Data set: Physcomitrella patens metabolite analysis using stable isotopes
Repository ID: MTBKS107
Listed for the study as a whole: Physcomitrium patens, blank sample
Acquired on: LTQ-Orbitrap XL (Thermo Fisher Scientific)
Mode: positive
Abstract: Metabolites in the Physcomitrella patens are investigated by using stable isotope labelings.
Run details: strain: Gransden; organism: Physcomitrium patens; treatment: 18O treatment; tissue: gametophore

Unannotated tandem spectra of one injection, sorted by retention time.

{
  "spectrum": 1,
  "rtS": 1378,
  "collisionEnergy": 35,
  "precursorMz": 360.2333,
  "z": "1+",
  "mz_array": [273.147,188.153,159.164,231.118,205.039,255.259,187.095,185.087,132.060,301.228,130.129,256.236,146.050,283.220,114.137,314.321,170.020,169.121,195.188],
  "intensity_array": [1.000,0.664,0.492,0.467,0.356,0.267,0.236,0.196,0.184,0.180,0.119,0.095,0.038,0.037,0.036,0.036,0.035,0.025,0.021]
}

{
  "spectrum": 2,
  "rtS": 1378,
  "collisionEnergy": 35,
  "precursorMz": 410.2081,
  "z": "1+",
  "mz_array": [392.930,392.304,375.004],
  "intensity_array": [1.000,0.121,0.045]
}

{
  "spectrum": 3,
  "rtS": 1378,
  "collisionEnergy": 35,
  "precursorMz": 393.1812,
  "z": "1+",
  "mz_array": [375.062,376.036,144.927,146.067,127.050,384.918,357.377,358.149,374.430,128.045,384.113,229.276,272.158,232.003,340.127,348.089,332.147,254.276,265.268,214.107,187.149,273.179],
  "intensity_array": [1.000,0.908,0.722,0.378,0.260,0.205,0.137,0.126,0.104,0.096,0.089,0.059,0.053,0.049,0.045,0.042,0.042,0.036,0.036,0.033,0.032,0.028]
}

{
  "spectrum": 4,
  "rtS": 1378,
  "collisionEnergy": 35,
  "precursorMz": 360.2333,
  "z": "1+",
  "mz_array": [274.196,188.120,189.108,232.206,159.137,160.206,206.125,273.186,256.162,231.082,205.012,187.226,302.273,132.077,186.072,185.110,133.161,255.182,257.202,129.976,131.099,284.293],
  "intensity_array": [1.000,0.595,0.458,0.384,0.378,0.305,0.284,0.280,0.254,0.253,0.188,0.181,0.169,0.150,0.115,0.106,0.096,0.088,0.079,0.071,0.058,0.054]
}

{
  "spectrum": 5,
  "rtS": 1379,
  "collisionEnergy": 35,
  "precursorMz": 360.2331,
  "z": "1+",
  "mz_array": [273.175,188.122,159.099,231.069,205.156,187.116,255.165,185.064,132.130,256.219,301.287,274.311,130.118,146.042,160.155,232.099,189.116,206.195,169.048,124.085,186.218,195.043],
  "intensity_array": [1.000,0.815,0.542,0.409,0.352,0.255,0.232,0.224,0.170,0.159,0.150,0.143,0.127,0.094,0.068,0.067,0.063,0.041,0.039,0.035,0.033,0.033]
}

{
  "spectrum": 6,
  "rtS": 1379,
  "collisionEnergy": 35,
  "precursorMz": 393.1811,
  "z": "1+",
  "mz_array": [374.919,144.974,127.022,356.978,248.948,231.022,339.119,187.112,331.029],
  "intensity_array": [1.000,0.643,0.192,0.188,0.057,0.042,0.027,0.021,0.021]
}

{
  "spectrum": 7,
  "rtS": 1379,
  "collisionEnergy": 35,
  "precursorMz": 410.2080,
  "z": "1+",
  "mz_array": [392.945,392.310,374.990],
  "intensity_array": [1.000,0.152,0.044]
}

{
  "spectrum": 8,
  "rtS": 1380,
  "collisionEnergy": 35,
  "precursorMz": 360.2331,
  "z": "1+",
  "mz_array": [274.249,188.089,189.134,232.097,160.114,159.073,206.151,205.026,256.183,273.150,231.104,187.189,302.291,257.194,186.125,132.083,185.051,133.122,255.151,130.131,131.081,315.177],
  "intensity_array": [1.000,0.581,0.508,0.363,0.300,0.272,0.272,0.265,0.265,0.231,0.209,0.163,0.158,0.153,0.140,0.126,0.103,0.089,0.082,0.075,0.068,0.063]
}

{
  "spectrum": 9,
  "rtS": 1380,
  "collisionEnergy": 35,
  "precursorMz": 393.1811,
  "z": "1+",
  "mz_array": [376.107,374.954,144.948,145.990,127.009,358.151,356.995,385.361,363.089,229.166,365.270,383.836,128.097,230.101,370.738,310.696,332.108,245.038,316.309,248.964,272.306,273.261],
  "intensity_array": [1.000,0.922,0.565,0.247,0.155,0.131,0.109,0.090,0.055,0.053,0.051,0.049,0.046,0.045,0.044,0.037,0.037,0.035,0.034,0.032,0.032,0.032]
}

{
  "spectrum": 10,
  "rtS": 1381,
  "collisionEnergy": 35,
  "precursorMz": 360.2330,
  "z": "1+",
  "mz_array": [273.148,188.090,231.112,159.112,205.172,187.126,255.173,185.102,301.216,132.135,274.261,256.136,130.029,189.160,283.197,146.001,186.093,232.169,206.050,314.358,170.088,160.184],
  "intensity_array": [1.000,0.791,0.564,0.527,0.371,0.305,0.263,0.199,0.187,0.150,0.149,0.131,0.130,0.118,0.074,0.069,0.061,0.058,0.052,0.050,0.041,0.041]
}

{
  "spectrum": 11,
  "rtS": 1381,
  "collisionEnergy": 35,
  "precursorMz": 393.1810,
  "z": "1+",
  "mz_array": [374.914,144.981,357.002,127.073,249.093,231.016,213.171,339.180,331.198,187.100],
  "intensity_array": [1.000,0.679,0.198,0.186,0.047,0.045,0.025,0.025,0.023,0.020]
}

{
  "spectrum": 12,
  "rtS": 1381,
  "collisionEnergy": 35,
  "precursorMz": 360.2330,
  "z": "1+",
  "mz_array": [274.251,188.128,189.113,273.261,159.141,232.226,160.114,256.156,205.062,231.184,206.093,302.175,186.120,187.092,132.137,185.102,133.109,257.218,255.212,130.045,146.044,170.042],
  "intensity_array": [1.000,0.625,0.437,0.356,0.337,0.336,0.317,0.258,0.250,0.246,0.209,0.188,0.146,0.141,0.118,0.112,0.100,0.096,0.094,0.078,0.057,0.054]
}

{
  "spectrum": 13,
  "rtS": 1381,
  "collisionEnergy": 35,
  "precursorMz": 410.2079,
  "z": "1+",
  "mz_array": [392.960,392.254,375.116],
  "intensity_array": [1.000,0.164,0.039]
}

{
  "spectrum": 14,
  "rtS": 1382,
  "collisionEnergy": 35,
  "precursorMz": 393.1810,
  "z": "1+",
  "mz_array": [375.129,376.105,144.962,146.059,127.004,384.683,383.965,358.027,357.006,272.139,385.373,331.269,229.125,259.192,127.982,271.117,247.224,174.222,216.090,215.109,371.407,316.190],
  "intensity_array": [1.000,0.950,0.523,0.203,0.170,0.168,0.158,0.143,0.097,0.094,0.076,0.075,0.070,0.064,0.060,0.058,0.054,0.050,0.047,0.047,0.046,0.046]
}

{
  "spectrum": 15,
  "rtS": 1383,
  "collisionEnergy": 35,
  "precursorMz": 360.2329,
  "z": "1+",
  "mz_array": [273.189,188.075,159.107,231.107,205.082,255.194,187.154,185.121,256.230,274.197,301.265,129.968,232.194,189.088,160.138,186.097,146.156,114.117,284.310,314.081,118.052,194.988],
  "intensity_array": [1.000,0.874,0.615,0.562,0.482,0.417,0.308,0.266,0.187,0.183,0.148,0.127,0.102,0.095,0.067,0.058,0.056,0.043,0.040,0.038,0.036,0.034]
}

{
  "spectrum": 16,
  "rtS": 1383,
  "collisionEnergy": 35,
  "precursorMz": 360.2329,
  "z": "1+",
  "mz_array": [274.180,188.099,189.172,232.158,159.066,256.210,160.146,273.163,206.154,231.073,205.061,187.240,302.202,186.150,185.080,257.068,133.102,255.313,130.171,301.142,170.167,131.159],
  "intensity_array": [1.000,0.574,0.490,0.338,0.333,0.300,0.288,0.275,0.254,0.237,0.210,0.180,0.151,0.133,0.120,0.115,0.084,0.074,0.070,0.048,0.047,0.046]
}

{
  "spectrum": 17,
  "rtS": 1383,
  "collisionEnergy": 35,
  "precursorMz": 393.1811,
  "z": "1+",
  "mz_array": [374.913,144.978,127.110,357.150,249.136,230.939,339.082,356.396,271.183,331.164,187.064,213.199],
  "intensity_array": [1.000,0.704,0.208,0.191,0.042,0.040,0.037,0.035,0.028,0.028,0.026,0.024]
}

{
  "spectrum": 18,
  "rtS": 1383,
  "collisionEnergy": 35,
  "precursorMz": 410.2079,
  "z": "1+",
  "mz_array": [392.941,392.264,375.182],
  "intensity_array": [1.000,0.141,0.034]
}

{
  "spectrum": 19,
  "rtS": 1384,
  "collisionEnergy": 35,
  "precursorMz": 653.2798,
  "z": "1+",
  "mz_array": [635.225,634.485,607.315,633.454],
  "intensity_array": [1.000,0.161,0.085,0.055]
}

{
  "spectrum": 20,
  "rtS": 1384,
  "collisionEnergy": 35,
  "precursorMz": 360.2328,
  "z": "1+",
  "mz_array": [273.177,188.089,159.035,231.082,205.122,187.221,255.158,185.094,132.083,274.199,256.156,301.209,130.116,189.084,232.152,160.093,146.046,206.231,170.103,118.078,284.173,314.154],
  "intensity_array": [1.000,0.774,0.580,0.528,0.390,0.363,0.283,0.245,0.187,0.169,0.146,0.127,0.106,0.094,0.072,0.071,0.059,0.054,0.051,0.044,0.036,0.035]
}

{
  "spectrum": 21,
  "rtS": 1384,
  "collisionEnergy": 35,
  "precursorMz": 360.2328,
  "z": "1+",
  "mz_array": [274.134,188.087,189.033,232.134,159.105,160.149,273.172,231.097,206.095,205.103,256.134,186.119,257.264,132.100,302.368,185.062,301.729,130.115,133.090,255.232,131.119,315.250],
  "intensity_array": [1.000,0.597,0.474,0.392,0.338,0.307,0.306,0.242,0.236,0.228,0.225,0.142,0.120,0.119,0.105,0.101,0.091,0.087,0.074,0.073,0.066,0.057]
}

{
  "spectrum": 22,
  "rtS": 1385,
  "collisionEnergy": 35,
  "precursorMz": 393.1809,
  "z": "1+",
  "mz_array": [374.887,145.001,357.031,127.007,339.064,271.230,231.167,356.322,249.017,187.114,213.000,174.142,215.146,330.245],
  "intensity_array": [1.000,0.797,0.274,0.235,0.054,0.047,0.046,0.035,0.034,0.027,0.025,0.021,0.020,0.020]
}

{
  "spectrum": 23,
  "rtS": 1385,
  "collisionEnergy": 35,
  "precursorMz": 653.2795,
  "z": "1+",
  "mz_array": [635.113,607.271,633.281],
  "intensity_array": [1.000,0.090,0.025]
}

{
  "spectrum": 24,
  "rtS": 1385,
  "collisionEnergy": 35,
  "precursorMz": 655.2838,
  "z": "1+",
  "mz_array": [637.231,636.554,609.321,635.150],
  "intensity_array": [1.000,0.149,0.116,0.061]
}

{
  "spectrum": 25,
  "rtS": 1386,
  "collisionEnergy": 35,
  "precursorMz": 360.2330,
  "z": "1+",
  "mz_array": [273.154,188.047,231.096,159.078,205.162,187.073,255.191,185.062,301.136,132.034,256.198,274.204,130.151,189.179,160.000,232.193,146.132,186.097,118.071,284.216,170.111,206.236],
  "intensity_array": [1.000,0.742,0.562,0.556,0.328,0.300,0.280,0.225,0.183,0.159,0.146,0.128,0.086,0.080,0.071,0.044,0.043,0.041,0.039,0.035,0.033,0.033]
}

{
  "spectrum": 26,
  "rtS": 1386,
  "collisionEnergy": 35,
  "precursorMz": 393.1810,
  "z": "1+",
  "mz_array": [145.061,375.011,356.886,127.103,374.359,339.153,231.107,187.080,249.026,213.031],
  "intensity_array": [1.000,0.752,0.404,0.264,0.124,0.094,0.062,0.038,0.036,0.021]
}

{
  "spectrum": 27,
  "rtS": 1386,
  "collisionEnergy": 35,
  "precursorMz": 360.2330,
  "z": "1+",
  "mz_array": [274.173,188.164,189.120,232.219,160.068,159.080,256.185,273.216,206.106,205.083,231.154,187.073,186.111,302.278,184.994,132.098,130.113,133.114,131.102,146.123,257.269,315.165],
  "intensity_array": [1.000,0.647,0.534,0.403,0.381,0.346,0.326,0.309,0.283,0.264,0.228,0.163,0.153,0.144,0.135,0.112,0.102,0.101,0.086,0.071,0.069,0.055]
}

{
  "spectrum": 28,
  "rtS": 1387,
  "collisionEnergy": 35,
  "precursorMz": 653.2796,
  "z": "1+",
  "mz_array": [635.179,634.428,607.339,633.246,606.712],
  "intensity_array": [1.000,0.173,0.086,0.042,0.021]
}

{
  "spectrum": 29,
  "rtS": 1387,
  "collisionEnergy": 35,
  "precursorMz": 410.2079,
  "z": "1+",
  "mz_array": [393.036,392.356,375.028],
  "intensity_array": [1.000,0.251,0.022]
}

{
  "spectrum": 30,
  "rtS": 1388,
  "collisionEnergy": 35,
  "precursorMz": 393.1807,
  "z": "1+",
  "mz_array": [145.060,374.923,356.993,127.086,339.067,374.257,231.090,187.093,249.111],
  "intensity_array": [1.000,0.634,0.475,0.261,0.080,0.077,0.055,0.042,0.024]
}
